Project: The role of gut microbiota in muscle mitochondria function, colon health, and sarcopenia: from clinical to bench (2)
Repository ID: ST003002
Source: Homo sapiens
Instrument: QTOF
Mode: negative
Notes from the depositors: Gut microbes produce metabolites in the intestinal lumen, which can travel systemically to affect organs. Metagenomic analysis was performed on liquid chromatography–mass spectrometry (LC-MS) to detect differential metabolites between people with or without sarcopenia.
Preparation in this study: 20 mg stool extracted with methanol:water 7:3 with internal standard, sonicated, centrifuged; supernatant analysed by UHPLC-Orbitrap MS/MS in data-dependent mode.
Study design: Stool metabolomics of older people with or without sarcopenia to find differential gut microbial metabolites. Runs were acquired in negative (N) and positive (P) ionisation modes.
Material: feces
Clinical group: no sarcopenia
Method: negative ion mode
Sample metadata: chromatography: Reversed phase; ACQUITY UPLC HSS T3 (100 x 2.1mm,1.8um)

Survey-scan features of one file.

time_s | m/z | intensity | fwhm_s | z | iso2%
340 | 420.165 | 7.7e2 | 3 | - | -
340 | 466.264 | 6.5e2 | 5 | - | -
340 | 241.144 | 4.2e2 | 42 | - | -
340 | 179.841 | 3.5e2 | 13 | - | -
340 | 110.984 | 3.2e2 | 5 | - | -
340 | 375.181 | 8.4e2 | 4 | - | -
340 | 423.274 | 3.9e2 | 2 | - | -
340 | 439.245 | 3.3e2 | 5 | - | -
340 | 255.159 | 2.9e2 | 5 | - | -
341 | 201.834 | 7.6e2 | 43 | - | -
341 | 269.045 | 5.9e2 | 6 | - | -
341 | 268.953 | 3.5e2 | 12 | - | -
341 | 158.847 | 3.1e2 | 9 | - | -
342 | 371.150 | 6.3e2 | 3 | - | -
342 | 413.255 | 3.9e2 | 6 | - | -
342 | 391.247 | 7.2e2 | 3 | - | -
343 | 443.256 | 3.9e2 | 3 | - | -
343 | 470.275 | 3.0e2 | 2 | - | -
343 | 410.192 | 1.2e3 | 8 | - | -
343 | 136.891 | 3.4e2 | 5 | - | -
343 | 431.171 | 3.3e2 | 10 | - | -
344 | 407.279 | 1.3e3 | 3 | 1 | -
344 | 401.928 | 4.9e2 | 2 | - | -
344 | 121.029 | 3.0e2 | 2 | - | -
344 | 403.925 | 6.3e2 | 2 | - | -
344 | 116.050 | 4.9e2 | 2 | - | -
344 | 218.079 | 4.5e2 | 2 | - | -
344 | 411.190 | 4.3e2 | 10 | - | -
344 | 103.977 | 2.5e2 | 3 | - | -
345 | 364.941 | 9.6e2 | 3 | - | -
345 | 366.937 | 7.3e2 | 2 | - | -
345 | 317.143 | 6.7e2 | 6 | - | -
345 | 160.111 | 5.5e2 | 2 | - | -
345 | 611.343 | 5.3e2 | 2 | - | -
345 | 203.094 | 4.3e2 | 2 | - | -
345 | 286.103 | 3.4e2 | 2 | - | -
345 | 177.845 | 3.2e2 | 6 | - | -
346 | 183.139 | 4.8e2 | 4 | - | -
346 | 170.885 | 3.4e2 | 5 | - | -
346 | 283.118 | 1.3e3 | 3 | - | -
346 | 143.108 | 4.0e2 | 5 | - | -
346 | 319.165 | 3.9e2 | 18 | - | -
346 | 641.316 | 3.6e2 | 8 | - | -
346 | 125.874 | 3.5e2 | 5 | - | -
347 | 641.352 | 8.3e2 | 4 | - | -
347 | 217.850 | 3.6e2 | 3 | - | -
347 | 268.954 | 3.0e2 | 3 | - | -
347 | 311.997 | 2.7e2 | 7 | - | -
348 | 129.092 | 1.1e3 | 38 | - | -
348 | 245.895 | 3.9e2 | 6 | - | -
348 | 520.908 | 2.4e2 | 5 | - | -
349 | 413.199 | 8.5e2 | 4 | - | -
349 | 371.149 | 8.1e2 | 2 | - | -
349 | 405.263 | 3.4e2 | 2 | - | -
350 | 536.321 | 8.8e2 | 3 | - | -
351 | 461.948 | 1.2e3 | 3 | - | -
351 | 342.098 | 9.7e2 | 4 | - | -
351 | 395.080 | 9.1e2 | 3 | - | -
351 | 253.123 | 8.7e2 | 3 | - | -
351 | 595.232 | 7.5e2 | 2 | - | -
351 | 319.095 | 5.3e2 | 3 | - | -
351 | 107.051 | 5.1e2 | 2 | - | -
351 | 189.056 | 4.7e2 | 2 | - | -
351 | 513.341 | 9.5e2 | 4 | 1 | -
351 | 443.256 | 6.0e2 | 3 | - | -
352 | 329.232 | 7.9e2 | 6 | - | -
352 | 489.296 | 5.7e2 | 3 | - | -
352 | 431.171 | 4.3e2 | 6 | - | -
352 | 516.317 | 3.5e2 | 2 | - | -
352 | 173.118 | 2.5e2 | 3 | - | -
354 | 241.145 | 4.3e2 | 10 | - | -
354 | 377.199 | 7.4e2 | 10 | - | -
354 | 173.013 | 3.6e2 | 37 | - | -
354 | 177.845 | 3.2e2 | 8 | - | -
354 | 527.267 | 2.8e2 | 2 | - | -
355 | 477.332 | 5.4e2 | 3 | - | -
355 | 415.177 | 3.9e2 | 12 | - | -
355 | 166.866 | 3.4e2 | 8 | - | -
355 | 158.847 | 3.3e2 | 9 | - | -
356 | 414.230 | 3.5e2 | 2 | - | -
356 | 217.850 | 4.2e2 | 44 | - | -
356 | 258.819 | 3.4e2 | 11 | - | -
357 | 609.327 | 9.1e2 | 5 | - | -
357 | 389.163 | 5.4e2 | 12 | - | -
357 | 316.135 | 4.1e2 | 12 | - | -
357 | 498.297 | 3.0e2 | 2 | - | -
357 | 125.874 | 2.8e2 | 5 | - | -
357 | 119.947 | 3.5e2 | 10 | - | -
358 | 323.185 | 4.4e2 | 4 | - | -
358 | 222.831 | 4.2e2 | 34 | - | -
358 | 255.160 | 3.3e2 | 8 | - | -
358 | 955.968 | 4.7e2 | 381 | - | -
359 | 176.837 | 7.0e2 | 49 | - | -
359 | 218.006 | 2.8e2 | 6 | - | -
359 | 218.876 | 2.9e2 | 8 | - | -
360 | 439.268 | 2.8e2 | 5 | - | -
361 | 365.233 | 4.5e2 | 2 | - | -
361 | 415.176 | 3.5e2 | 4 | - | -
362 | 395.243 | 5.3e2 | 3 | - | -
362 | 330.086 | 4.0e2 | 2 | - | -
